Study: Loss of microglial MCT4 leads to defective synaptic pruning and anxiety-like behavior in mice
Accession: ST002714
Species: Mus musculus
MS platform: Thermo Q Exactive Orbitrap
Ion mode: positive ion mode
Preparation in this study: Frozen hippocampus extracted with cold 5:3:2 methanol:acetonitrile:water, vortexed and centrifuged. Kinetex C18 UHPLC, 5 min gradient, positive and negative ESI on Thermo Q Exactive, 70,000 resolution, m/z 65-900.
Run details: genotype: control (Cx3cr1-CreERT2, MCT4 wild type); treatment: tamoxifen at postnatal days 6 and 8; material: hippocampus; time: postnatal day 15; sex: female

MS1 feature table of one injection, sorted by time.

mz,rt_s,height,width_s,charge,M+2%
195.099,60,3.6e4,2,-,-
155.071,60,3.6e4,6,-,-
133.975,61,9.1e4,21,-,-
229.155,61,8.5e4,7,-,-
154.050,61,5.1e4,3,-,-
70.065,61,3.3e4,2,-,-
162.059,61,4.3e4,4,-,-
121.101,61,3.6e4,7,-,-
111.541,61,2.4e5,9,-,-
175.048,61,1.6e5,4,-,-
153.066,61,1.5e5,4,-,-
173.079,61,1.4e5,6,-,-
154.984,61,1.4e5,11,-,-
182.977,61,8.3e4,10,-,-
144.102,61,7.2e4,21,-,-
391.284,61,4.2e4,9,-,-
129.091,61,3.5e4,3,-,-
106.029,62,5.2e4,11,-,-
332.934,62,4.1e4,7,-,-
386.048,62,3.8e4,4,-,-
77.043,62,3.5e4,4,-,-
109.065,62,3.5e4,3,-,-
218.139,62,1.8e5,5,-,-
322.107,62,6.8e4,7,-,-
125.096,62,5.3e4,50,-,-
236.995,62,3.8e4,5,-,-
582.061,62,3.5e4,3,-,-
115.964,63,3.1e5,4,-,-
219.988,63,5.6e4,22,-,-
195.138,63,4.3e4,13,-,-
151.097,63,4.1e4,5,-,-
283.263,63,1.1e5,64,-,-
262.165,63,9.4e4,3,-,-
104.532,63,4.5e4,7,-,-
111.538,63,4.0e4,2,-,-
119.014,64,4.7e4,6,-,-
68.993,64,3.2e5,4,-,-
113.036,64,6.9e4,27,-,-
117.960,65,1.6e5,54,-,-
103.050,65,1.2e5,69,-,-
98.509,65,1.1e5,6,-,-
103.037,65,8.6e4,19,-,-
99.055,65,8.0e4,54,-,-
102.029,65,6.0e4,8,-,-
141.953,65,4.0e4,5,-,-
115.979,65,3.5e4,3,-,-
83.536,65,6.6e4,23,-,-
113.007,65,6.2e4,12,-,-
112.021,65,5.9e4,15,-,-
82.019,65,5.9e4,15,-,-
255.029,65,4.8e4,3,-,-
137.000,65,4.6e4,18,-,-
126.537,65,4.6e4,3,-,-
189.124,65,4.3e4,5,-,-
166.991,65,4.1e4,1,-,-
111.055,65,3.4e4,5,-,-
237.955,65,3.3e4,2,-,-
90.009,65,3.0e5,9,-,-
181.015,65,6.3e4,13,-,-
169.123,65,4.8e4,18,-,-
182.962,65,4.3e4,7,-,-
144.066,65,4.1e4,7,-,-
331.915,65,3.9e4,5,-,-
98.961,65,3.8e4,4,-,-
106.992,65,3.8e4,7,-,-
138.055,65,3.8e4,5,-,-
168.964,65,3.4e4,3,-,-
148.019,66,5.2e5,48,-,-
84.057,66,1.3e5,19,-,-
174.999,66,8.9e4,4,-,-
156.995,66,5.7e4,15,-,-
245.945,66,5.6e4,12,-,-
124.544,66,5.3e4,7,-,-
305.899,66,5.2e4,8,-,-
124.087,66,4.9e4,7,-,-
173.117,66,4.9e4,9,-,-
167.107,66,4.8e4,14,-,-
201.991,66,4.8e4,2,-,-
264.990,66,4.8e4,8,-,-
204.123,66,4.3e4,4,-,-
211.039,66,4.3e4,2,-,-
214.443,66,4.2e4,4,-,-
157.021,66,4.1e4,6,-,-
128.046,66,4.1e4,4,-,-
247.965,66,3.7e4,6,-,-
209.974,66,3.7e4,3,-,-
131.979,66,3.6e4,2,-,-
83.086,66,3.6e4,5,-,-
70.065,66,3.3e4,5,-,-
176.014,66,2.7e5,45,-,-
154.984,66,1.7e5,6,-,-
157.029,66,4.8e4,15,-,-
151.076,66,3.1e4,3,-,-
116.002,66,6.9e5,45,-,-
98.016,66,1.2e5,8,-,-
182.978,66,9.0e4,11,-,-
154.999,66,8.9e4,19,-,-
181.993,66,8.8e4,32,-,-
220.891,66,4.9e4,3,-,-
224.996,66,4.8e4,2,-,-
